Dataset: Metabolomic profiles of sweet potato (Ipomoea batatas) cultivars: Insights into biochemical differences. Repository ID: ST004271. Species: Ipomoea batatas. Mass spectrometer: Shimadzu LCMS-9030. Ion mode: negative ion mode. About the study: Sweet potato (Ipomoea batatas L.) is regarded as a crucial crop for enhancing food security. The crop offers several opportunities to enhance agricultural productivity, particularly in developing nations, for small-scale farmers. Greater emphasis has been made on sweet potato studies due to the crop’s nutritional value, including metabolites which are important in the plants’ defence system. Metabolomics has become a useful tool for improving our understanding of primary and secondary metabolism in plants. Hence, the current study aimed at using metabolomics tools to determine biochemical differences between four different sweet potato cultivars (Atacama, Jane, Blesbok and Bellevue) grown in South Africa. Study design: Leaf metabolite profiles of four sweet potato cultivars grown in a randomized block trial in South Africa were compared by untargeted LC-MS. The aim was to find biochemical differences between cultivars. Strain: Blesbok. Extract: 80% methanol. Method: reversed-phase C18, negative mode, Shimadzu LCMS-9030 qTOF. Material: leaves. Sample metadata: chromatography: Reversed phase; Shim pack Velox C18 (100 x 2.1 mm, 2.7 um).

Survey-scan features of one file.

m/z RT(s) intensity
328.831 701 1.1e3
136.909 702 1.1e3
410.804 702 2.3e3
470.826 702 1.2e3
180.899 703 2.3e3
342.821 703 1.8e3
312.852 703 1.4e3
335.863 704 1.2e3
326.831 705 2.7e3
132.868 705 1.2e3
408.790 705 9.9e2
404.847 705 9.7e2
484.804 705 1.4e3
498.784 706 1.3e3
134.865 706 1.5e3
453.787 707 9.4e2
322.880 707 2.4e3
395.783 707 1.1e3
556.721 707 9.6e2
476.777 707 1.3e3
492.772 707 1.3e3
264.874 707 1.6e3
258.916 707 1.5e3
328.830 708 1.3e3
554.721 708 2.2e3
306.868 708 1.2e3
424.819 708 1.1e3
342.820 709 1.8e3
352.854 709 1.0e3
182.897 709 9.4e2
300.833 709 1.1e3
376.851 710 1.2e3
334.864 710 9.9e2
196.888 710 1.9e3
102.948 710 1.2e3
309.865 711 1.2e3
424.784 711 2.7e3
340.836 711 2.5e3
396.789 711 1.6e3
414.755 711 1.1e3
298.835 711 2.8e3
386.842 712 2.9e3
262.858 712 2.2e3
310.864 712 1.3e3
316.802 712 1.2e3
252.830 712 1.2e3
307.857 712 2.5e3
456.756 712 1.2e3
342.824 716 1.3e3
410.801 719 1.1e3
264.874 721 9.5e2
342.823 723 9.5e2
196.889 731 9.6e2
145.930 744 1.0e3
